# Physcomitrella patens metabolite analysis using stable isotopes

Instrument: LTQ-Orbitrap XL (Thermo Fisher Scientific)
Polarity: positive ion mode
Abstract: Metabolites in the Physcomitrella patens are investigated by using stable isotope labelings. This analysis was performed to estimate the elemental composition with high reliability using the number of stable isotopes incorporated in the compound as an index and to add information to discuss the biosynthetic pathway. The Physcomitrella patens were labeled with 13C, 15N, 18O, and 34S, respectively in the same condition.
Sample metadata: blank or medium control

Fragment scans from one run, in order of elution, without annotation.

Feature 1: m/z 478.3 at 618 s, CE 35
437.9:100 436.8:40 460.8:39 288.9:34 460.1:31 458.5:25 459.3:22 441.9:20 330.8:19 454.4:18 442.8:17 396.8:17 463.2:17 461.6:15 433.3:15 431.6:12 389.0:10 435.2:6 264.2:6 382.1:6 398.0:4 315.5:4 240.0:4 439.6:3 306.8:3 450.2:3 449.3:2

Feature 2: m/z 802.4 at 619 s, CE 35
477.3:100 369.6:69 585.3:59 584.3:40 368.9:39 261.4:26 475.6:20 583.1:19 476.3:12 262.0:7 692.4:6 367.5:5 581.9:4 691.2:4 693.2:3 474.6:3 364.9:2 760.4:2 725.9:1 580.7:1 473.5:1 734.2:1 356.1:1 578.5:1

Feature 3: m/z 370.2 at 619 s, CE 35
329.1:100 325.1:60 351.9:35 352.8:27 355.0:26 327.4:21 342.9:17 325.8:15 354.2:14 346.8:14 324.2:13 370.0:11 338.1:11 312.3:11 309.1:10 347.9:9 311.3:9 310.5:8 307.0:8 283.0:8 254.3:7 227.2:6 361.1:5 262.9:5 282.1:5 277.5:5 329.7:4 278.3:4

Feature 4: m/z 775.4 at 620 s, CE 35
759.2:100 688.1:43 284.0:21

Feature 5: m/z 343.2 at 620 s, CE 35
325.1:100 261.6:46 302.1:35 328.0:33 297.2:32 327.0:25 298.2:22 319.3:20 329.1:11 314.8:11 280.3:9 312.3:9 173.3:8 320.0:8 119.0:7 342.9:7 219.4:7 299.2:7 323.0:7 159.4:7 153.9:6 181.2:6 265.0:5 293.2:5 190.2:5 315.7:4 213.0:3 251.1:3

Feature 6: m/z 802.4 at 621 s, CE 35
477.0:100 369.5:90 584.5:51 585.4:49 261.7:30 477.7:25 583.6:21 475.9:20 474.8:12 368.0:12 368.7:11 582.6:10 692.3:9 693.1:6 691.2:4 473.7:3 581.5:3 260.6:3 760.4:2 798.9:1 363.2:1 472.4:1 704.8:1 341.0:1 784.8:1 580.3:1 586.2:1

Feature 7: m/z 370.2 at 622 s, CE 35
329.0:100 325.2:31 355.0:25 324.2:24 327.1:22 352.1:21 353.0:12 277.7:9 346.7:8 363.1:7 223.0:7 327.8:6 347.4:6 307.1:5 335.1:4 341.4:4 310.5:4 268.1:4 241.3:3 262.1:3 312.2:3 314.1:3 282.0:3 168.8:3 161.5:2 280.2:2 326.2:2 356.1:2

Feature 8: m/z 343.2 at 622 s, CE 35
324.9:100 327.2:29 298.2:19 302.0:19 326.0:18 296.9:14 301.0:12 328.1:11 281.3:9 320.0:9 279.8:7 303.0:6 307.1:6 283.3:4 314.1:4 234.7:4 314.9:4 271.3:3 329.0:3 315.6:3 144.1:3 174.1:2 212.0:2 270.7:2 217.1:2 179.0:2 258.2:2 201.3:2

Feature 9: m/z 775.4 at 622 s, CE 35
390.8:100 731.7:55 739.1:45 581.1:34

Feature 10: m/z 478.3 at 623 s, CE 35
436.8:100 437.8:66 431.8:61 459.8:47 463.1:40 461.6:25 413.9:24 433.3:24 349.8:17 439.5:16 453.6:16 449.4:15 454.6:13 389.9:13 441.8:13 194.4:10 443.3:10 406.9:9 425.0:8 274.4:8 342.8:7 455.6:7 414.6:7 315.2:7 460.6:6 239.7:6 195.2:4 308.3:4

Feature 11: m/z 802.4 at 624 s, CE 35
476.9:100 585.3:73 369.1:63 584.5:51 369.9:44 477.8:34 583.6:29 261.6:28 475.9:21 475.2:15 582.2:12 692.6:9 689.8:6 691.6:6 755.9:6 474.2:5 580.9:4 764.7:3 784.1:3 471.5:3 593.9:2 760.9:2 367.8:2 462.0:2 675.5:2 262.3:2 575.3:2 693.6:2

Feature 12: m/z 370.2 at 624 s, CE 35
328.9:100 352.1:39 325.2:31 307.2:30 354.9:30 324.0:21 327.2:19 353.3:15 355.9:15 347.0:11 361.5:7 288.6:7 188.2:6 326.0:5 283.0:5 330.1:4 297.5:4 229.2:4 224.3:4 278.0:3 282.2:3 323.1:3 202.7:3 340.0:2 187.1:2 262.1:2 132.1:2 333.5:2

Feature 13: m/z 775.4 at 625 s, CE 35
759.3:100 746.6:85 758.5:82 645.2:35 721.5:19

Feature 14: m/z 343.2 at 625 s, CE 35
325.2:100 324.5:40 301.9:29 327.2:21 261.5:20 298.0:16 297.2:12 326.0:12 319.9:12 282.9:11 315.3:8 234.4:8 284.1:7 311.1:7 329.1:6 218.0:6 327.9:5 284.9:5 280.4:4 300.9:4 269.3:4 282.1:4 150.1:3 306.8:3 320.7:3 144.1:2 263.1:2 171.3:2

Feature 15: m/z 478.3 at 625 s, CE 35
442.8:100 436.7:100 459.9:96 437.8:82 460.7:68 414.5:51 454.3:46 441.9:41 423.0:41 388.0:30 461.7:29 439.8:26 433.2:22 432.1:21 449.6:16 337.3:14 464.0:12 455.8:12 195.3:11 208.0:10 434.0:9 457.8:9 455.0:8 386.8:6

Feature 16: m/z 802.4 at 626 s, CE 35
477.0:100 584.6:78 369.5:77 585.4:50 475.8:37 368.7:36 261.7:32 583.4:28 477.9:26 474.3:12 692.2:10 582.3:6 367.3:6 260.8:4 472.1:4 690.5:4 473.3:3 693.3:2 759.9:2 748.4:2 755.7:2 470.7:2 579.6:1 464.1:1 688.2:1 259.1:1 732.6:1

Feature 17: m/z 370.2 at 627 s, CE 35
329.0:100 325.1:32 351.9:18 354.7:16 352.9:14 328.4:9 326.3:9 355.9:6 333.3:6 327.1:6 311.3:5 369.9:5 297.2:5 244.3:4 342.2:4 341.3:3 283.2:3 324.1:3 226.1:2 269.4:2 262.2:2 280.7:2 347.1:2 330.1:2 303.7:2 310.2:1 149.0:1 289.8:1

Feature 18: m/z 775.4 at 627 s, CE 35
734.0:100 632.9:58 729.3:55 444.0:52 628.8:40

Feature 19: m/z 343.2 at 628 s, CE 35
325.0:100 301.9:37 297.0:32 327.0:28 262.0:20 329.1:13 328.1:12 280.5:10 261.3:7 234.0:6 315.1:6 298.1:6 332.7:6 235.0:5 298.9:5 231.2:5 269.0:5 153.9:5 231.9:4 319.7:4 201.3:4 272.0:3 282.0:3 245.1:3 300.1:3 311.1:3 260.4:2 197.2:2

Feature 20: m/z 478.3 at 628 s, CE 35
459.8:100 462.9:78 436.9:63 456.0:45 400.6:42 458.8:37 388.2:31 431.8:31 415.7:28 461.0:28 315.4:27 414.9:26 300.9:22 396.8:21 438.0:19 454.5:17 461.8:15 450.0:14 441.9:13 435.7:13 345.4:12 387.1:11 398.2:10 359.7:8 369.8:8 317.2:8 432.9:7 443.4:7

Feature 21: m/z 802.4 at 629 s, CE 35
477.3:100 369.6:73 585.0:55 584.1:48 368.8:46 475.8:41 261.6:35 585.6:24 692.8:17 476.5:15 581.2:7 474.0:6 583.1:6 691.7:5 582.2:4 783.7:3 765.2:3 579.1:3 367.5:2 473.3:2 760.6:2 689.6:2 784.5:2 474.6:2 693.6:2 761.4:2 580.2:1 690.4:1

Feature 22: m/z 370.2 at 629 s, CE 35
328.9:100 351.8:61 325.0:48 354.8:43 278.0:24 324.0:23 353.0:18 333.7:17 311.6:16 329.9:12 279.8:10 317.1:9 327.0:9 335.0:8 346.8:7 282.1:5 356.2:5 314.2:5 312.3:5 177.9:4 133.1:4 297.8:4 309.2:4 326.0:4 342.7:3 301.0:3 183.3:3 345.5:2

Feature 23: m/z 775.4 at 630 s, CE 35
717.8:100 629.5:44 729.9:30 282.3:27

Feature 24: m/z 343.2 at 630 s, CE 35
325.1:100 297.1:22 302.0:21 298.1:18 327.1:17 328.1:15 307.2:10 342.9:9 311.0:9 326.0:8 303.0:7 261.4:6 239.3:6 315.2:6 305.4:6 329.1:5 244.9:5 230.4:5 319.2:4 153.7:4 260.4:4 209.2:3 234.0:3 154.4:2 262.1:2 146.1:2 268.9:2 185.2:2

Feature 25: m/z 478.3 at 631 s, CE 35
459.7:100 436.8:55 432.9:37 438.0:28 431.7:24 449.9:19 463.1:16 415.0:14 331.9:13 451.1:10 462.3:9 398.1:6 168.3:6 440.7:4 352.5:4 443.4:3 441.9:2 460.3:2 195.2:2

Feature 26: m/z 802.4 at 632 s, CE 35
369.5:100 585.3:80 477.5:74 476.7:66 583.5:38 261.7:35 584.4:32 368.4:22 474.7:7 475.4:7 692.8:6 582.2:4 260.9:3 691.8:3 363.5:2 472.9:2 580.7:2 586.1:2 689.8:2 693.7:1 364.8:1 412.4:1 766.2:1 679.4:1

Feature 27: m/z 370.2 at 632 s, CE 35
329.0:100 325.1:32 352.2:30 355.0:21 353.1:10 343.2:10 351.2:8 290.1:7 278.0:7 369.8:6 311.7:6 327.1:6 298.1:4 307.3:4 353.8:4 312.7:4 334.1:4 327.7:4 349.2:3 356.0:3 314.0:3 330.0:3 227.1:3 346.7:3 315.0:3 326.3:3 289.3:3 344.5:3

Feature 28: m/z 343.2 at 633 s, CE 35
325.1:100 301.9:28 326.1:24 296.9:22 327.0:11 298.5:8 280.9:7 273.3:6 314.9:5 262.1:5 328.1:5 319.9:4 303.0:3 286.9:2 216.9:2 240.3:2 105.3:2 127.1:2 203.2:2 320.9:1 217.9:1 329.0:1 231.3:1 237.3:1 267.2:1 229.2:1 250.8:1

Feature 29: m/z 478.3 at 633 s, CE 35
436.8:100 460.0:37 442.0:22 463.2:17 437.8:16 461.9:15 443.2:12 432.2:12 353.4:11 388.1:10 431.5:10 452.0:10 391.1:9 453.7:8 433.4:7 414.8:7 421.4:6 380.5:6 352.1:6 443.8:6 477.9:5 394.9:4 288.7:3

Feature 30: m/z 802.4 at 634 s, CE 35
477.5:100 369.2:93 584.7:79 369.8:57 585.5:55 476.9:53 261.8:53 476.2:38 583.7:24 582.8:23 368.4:21 475.5:19 474.4:9 691.9:6 784.1:5 260.7:5 691.0:3 472.8:3 782.4:3 756.5:3 693.1:2 729.7:2 471.8:2 764.4:2 367.2:2 743.2:2 366.5:2 581.3:1

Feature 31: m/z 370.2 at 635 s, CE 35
328.9:100 351.9:51 325.1:30 355.0:24 327.0:20 354.2:14 328.0:13 311.6:12 307.0:10 353.1:9 277.9:9 324.5:7 342.8:7 280.4:6 356.0:5 369.8:5 340.0:4 346.8:4 333.9:3 195.3:3 309.9:3 329.9:3 331.8:2 270.1:2 347.9:2 177.1:1 312.4:1 260.5:1

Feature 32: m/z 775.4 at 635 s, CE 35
546.6:100 760.3:52 419.9:24

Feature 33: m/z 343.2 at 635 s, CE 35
325.1:100 301.9:27 327.0:27 297.0:26 261.7:22 326.1:12 311.0:9 315.0:8 331.2:7 170.2:7 319.8:6 328.3:6 245.3:6 280.3:5 298.6:5 231.1:5 217.1:5 298.0:4 323.1:4 299.2:4 288.8:3 281.1:3 241.2:3 193.7:3 239.2:3 247.6:2 157.3:2 321.1:2

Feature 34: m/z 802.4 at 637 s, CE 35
477.2:100 369.5:96 584.9:63 476.1:34 584.0:31 261.7:29 585.7:15 582.9:10 475.1:9 368.7:8 368.1:8 692.8:7 474.1:7 691.7:6 693.6:3 581.2:3 579.6:3 690.1:2 690.9:2 766.6:2 478.2:2 740.3:2 367.1:2 760.4:2 711.9:2 451.7:2 471.9:1 365.1:1

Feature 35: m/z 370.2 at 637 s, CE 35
329.0:100 352.0:30 325.1:25 327.1:22 355.2:21 324.1:16 307.3:15 326.3:13 335.0:13 346.3:10 307.9:9 352.8:8 351.3:8 343.2:7 341.9:7 311.0:6 314.0:6 347.0:6 232.2:5 348.3:4 297.5:4 327.8:4 370.5:3 263.0:3 329.9:3 303.9:3 338.0:3 251.7:3

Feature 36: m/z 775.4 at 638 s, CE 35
618.7:100 745.4:80 721.6:14

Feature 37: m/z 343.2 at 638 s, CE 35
325.0:100 301.9:43 297.0:36 326.7:35 298.1:23 329.0:19 327.9:13 296.1:13 320.1:12 231.0:11 253.2:7 262.6:6 325.7:6 270.8:5 302.9:5 251.0:5 119.0:5 300.4:5 319.2:4 313.0:4 316.0:4 208.2:4 240.3:3 281.1:3 172.3:3 299.2:3 234.6:3 255.2:3

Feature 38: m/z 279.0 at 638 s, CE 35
238.0:100 204.9:64 261.0:30 149.1:17 255.5:12 237.1:10 201.2:7 167.1:6 235.2:6 193.1:5 207.0:5 223.2:4 243.5:4 263.1:4 221.1:4 278.8:3 264.1:3 251.2:2 253.0:2 233.1:2 161.3:1 234.4:1 225.0:1 222.2:1 203.7:1 215.2:1 209.3:1

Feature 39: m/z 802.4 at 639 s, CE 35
369.6:100 477.1:74 585.3:59 584.7:32 583.8:31 368.8:31 476.2:29 477.8:20 262.0:16 582.9:15 692.9:11 261.3:10 475.5:6 690.7:4 692.0:4 581.5:3 473.8:3 765.4:3 789.2:3 784.6:3 474.8:2 755.9:2 760.6:2 472.4:1 758.2:1 471.6:1 689.9:1 366.9:1

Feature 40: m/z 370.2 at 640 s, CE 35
328.9:100 352.0:40 327.2:29 325.2:15 324.1:15 355.1:14 307.2:12 353.3:9 227.1:9 349.8:9 354.3:9 311.3:8 361.3:7 283.2:7 335.3:5 349.1:4 329.8:3 336.3:3 345.7:3 312.0:3 350.9:2 343.6:2 226.3:2 288.7:2 370.0:2 148.5:1 171.1:1 281.6:1

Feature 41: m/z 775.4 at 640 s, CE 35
759.0:100 694.1:47

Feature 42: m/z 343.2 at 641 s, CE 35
325.0:100 301.9:41 326.9:16 261.7:16 326.1:13 296.9:11 283.3:9 298.9:9 119.2:7 297.6:6 319.6:5 266.3:4 327.8:4 310.6:4 227.4:4 343.3:4 307.4:4 314.9:4 239.5:4 236.0:3 285.2:3 269.1:3 300.9:2 260.2:2 237.1:2 215.1:2 315.5:1 308.1:1

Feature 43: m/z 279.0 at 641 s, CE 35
237.9:100 205.0:55 260.9:25 149.0:13 167.1:8 201.1:6 262.9:6 255.9:5 264.1:5 221.0:4 235.2:4 255.3:4 278.9:4 207.1:3 192.8:2 251.2:2 165.1:2 243.4:2 234.2:1 222.9:1 233.2:1 252.8:1 183.1:1 230.7:1 203.2:1 236.2:1 259.0:1 273.6:1

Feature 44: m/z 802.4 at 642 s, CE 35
477.3:100 369.6:54 585.5:48 584.5:36 475.8:34 583.6:32 368.7:31 261.4:22 476.5:20 474.8:13 691.8:7 473.8:6 582.1:6 262.0:5 692.6:5 693.5:4 640.5:4 580.9:2 367.1:2 759.5:2 756.1:2 764.0:1 428.9:1

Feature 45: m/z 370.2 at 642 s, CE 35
329.0:100 325.0:51 351.7:41 328.1:28 278.0:27 353.0:26 324.3:25 327.1:20 346.6:19 294.1:19 261.5:19 354.0:19 355.9:16 295.5:15 282.1:14 307.2:12 341.8:11 323.0:11 311.2:11 267.1:10 329.8:9 275.0:9 340.7:8 298.2:8 290.5:7 271.2:6 296.2:6 350.1:6

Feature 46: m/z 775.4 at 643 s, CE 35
370.6:100 692.5:65 757.5:56 756.7:23 728.7:17

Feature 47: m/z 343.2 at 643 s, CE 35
324.9:100 313.0:27 302.1:25 329.0:22 325.9:18 261.8:17 327.1:17 301.3:17 319.8:12 260.5:12 297.0:10 298.4:9 299.4:7 230.9:7 267.3:7 315.4:7 259.0:6 334.3:6 307.0:6 297.8:6 234.3:5 289.8:4 310.9:4 343.6:4 118.9:4 148.3:3 254.3:3 271.9:3

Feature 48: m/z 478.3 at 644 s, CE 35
459.8:100 431.9:45 437.8:42 462.0:35 463.1:27 442.8:16 450.7:15 441.8:15 341.8:12 454.9:11 436.6:10 432.8:8 397.0:7 411.8:7 424.5:7 463.9:7 405.2:7 460.9:6 422.8:5 434.4:5 324.8:4 288.2:3

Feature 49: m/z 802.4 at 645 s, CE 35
369.6:100 476.7:70 477.5:68 584.6:65 585.4:54 583.6:45 261.7:35 368.6:30 475.8:26 690.2:14 474.8:13 692.7:10 582.7:8 691.7:8 473.4:4 581.3:4 757.1:3 738.7:3 579.4:3 693.9:3 760.5:2 783.7:2 765.6:2 478.2:2 767.4:2 503.5:2 725.1:1 517.2:1

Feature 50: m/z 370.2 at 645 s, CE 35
329.0:100 325.0:56 353.0:24 351.8:20 277.9:16 354.6:13 327.2:11 341.9:10 307.2:7 311.3:7 355.2:7 290.0:7 355.9:6 343.0:4 339.1:3 282.0:3 130.1:2 134.3:2 176.9:2 153.2:2 261.6:2 344.0:2 329.6:1 348.0:1

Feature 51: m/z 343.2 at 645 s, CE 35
325.0:100 302.0:56 327.1:47 297.0:46 328.2:24 261.6:24 301.3:21 314.9:17 311.0:16 298.4:16 303.0:15 280.1:13 342.8:12 271.1:11 325.8:10 319.5:8 131.1:8 317.1:7 240.5:7 306.8:5 231.1:5 118.8:5 213.2:4 285.3:4 328.9:4 268.9:4 234.4:4 123.2:4
